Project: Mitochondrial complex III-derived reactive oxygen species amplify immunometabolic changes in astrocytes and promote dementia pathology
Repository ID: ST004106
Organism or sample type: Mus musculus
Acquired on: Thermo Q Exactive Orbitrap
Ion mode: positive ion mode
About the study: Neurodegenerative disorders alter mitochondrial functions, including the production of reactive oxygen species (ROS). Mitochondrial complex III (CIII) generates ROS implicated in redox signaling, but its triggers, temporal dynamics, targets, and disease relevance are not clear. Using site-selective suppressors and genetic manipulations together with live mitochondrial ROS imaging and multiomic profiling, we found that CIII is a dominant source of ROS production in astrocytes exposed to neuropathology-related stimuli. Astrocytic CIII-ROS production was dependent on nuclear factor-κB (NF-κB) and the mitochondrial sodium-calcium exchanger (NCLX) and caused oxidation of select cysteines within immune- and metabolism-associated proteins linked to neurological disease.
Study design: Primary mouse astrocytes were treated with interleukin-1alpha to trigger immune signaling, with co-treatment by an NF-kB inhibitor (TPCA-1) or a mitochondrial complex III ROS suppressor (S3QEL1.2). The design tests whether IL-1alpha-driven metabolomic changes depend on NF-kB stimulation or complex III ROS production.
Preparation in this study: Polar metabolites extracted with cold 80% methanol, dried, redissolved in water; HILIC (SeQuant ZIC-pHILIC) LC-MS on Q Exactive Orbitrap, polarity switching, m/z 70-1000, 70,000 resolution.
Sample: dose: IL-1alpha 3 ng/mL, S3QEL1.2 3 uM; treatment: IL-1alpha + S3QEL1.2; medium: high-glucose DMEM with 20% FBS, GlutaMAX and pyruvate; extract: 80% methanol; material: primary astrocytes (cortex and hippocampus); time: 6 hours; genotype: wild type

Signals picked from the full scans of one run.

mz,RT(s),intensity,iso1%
375.044,721,2.4e5,-
406.038,721,1.3e5,-
494.081,721,1.1e5,-
413.028,721,9.1e4,-
705.116,721,6.5e4,-
220.081,721,6.3e4,-
414.075,721,5.6e4,-
134.027,721,4.4e4,-
116.143,721,3.6e4,-
216.014,724,4.2e5,-
564.098,724,3.9e5,12
434.110,724,1.5e5,-
384.056,724,1.0e5,-
249.999,724,9.3e4,-
586.081,724,8.7e4,-
446.128,724,7.5e4,-
285.121,724,5.9e4,-
503.150,724,5.3e4,-
255.064,724,5.2e4,-
736.574,724,4.1e4,-
468.182,724,3.7e4,-
81.017,724,3.4e4,-
775.133,725,1.8e5,-
483.045,725,1.4e5,-
210.100,725,1.1e5,-
787.603,725,7.6e4,-
267.097,725,7.5e4,-
136.048,725,7.4e4,-
150.058,725,7.4e4,-
131.081,725,7.1e4,-
812.612,725,6.6e4,-
797.114,725,5.7e4,-
787.667,725,5.7e4,-
264.047,725,5.2e4,-
467.043,725,4.9e4,-
661.053,725,4.9e4,-
461.034,725,4.0e4,-
176.055,725,3.4e4,-
204.123,725,3.3e4,-
213.040,726,4.4e5,-
114.066,726,4.2e5,-
290.020,726,4.0e5,-
519.127,726,3.8e5,16
656.097,726,3.1e5,-
395.109,726,3.0e5,-
639.072,726,2.6e5,17
845.150,726,2.2e5,-
325.102,726,1.9e5,-
703.574,726,1.8e5,32
315.079,726,1.4e5,-
343.112,726,1.3e5,-
194.032,726,1.3e5,-
270.096,726,1.2e5,-
850.108,726,1.2e5,-
867.132,726,1.2e5,-
186.034,726,1.1e5,-
227.060,726,7.6e4,-
405.068,726,7.4e4,-
284.079,726,6.0e4,-
809.587,726,5.4e4,-
122.995,726,4.9e4,-
676.070,726,4.6e4,-
316.065,726,4.5e4,-
207.078,726,4.5e4,-
123.979,726,4.3e4,-
263.054,726,4.1e4,-
774.600,726,4.0e4,-
746.568,726,3.9e4,-
257.041,726,3.9e4,-
678.076,726,3.5e4,-
195.016,727,1.6e5,-
250.092,727,1.2e5,-
125.107,727,4.7e4,-
358.112,727,3.5e4,-
535.095,728,6.9e4,-
275.039,728,3.9e4,-
325.043,728,3.1e4,-
826.189,730,1.4e5,30
112.050,730,1.1e5,-
294.155,730,7.3e4,-
304.161,730,4.4e4,-
819.124,731,4.5e5,28
324.128,731,1.7e5,-
263.087,731,1.1e5,-
237.996,731,9.2e4,-
314.084,731,7.9e4,-
637.136,731,7.7e4,-
960.142,731,5.8e4,-
291.155,731,5.2e4,-
342.139,731,4.4e4,-
256.007,731,4.4e4,-
285.069,731,4.0e4,-
280.102,731,3.1e4,-
309.165,732,4.8e5,12
263.123,732,3.9e5,11
841.105,732,1.7e5,27
271.036,732,1.3e5,-
616.045,732,1.3e5,-
863.088,732,6.0e4,-
416.117,732,4.8e4,-
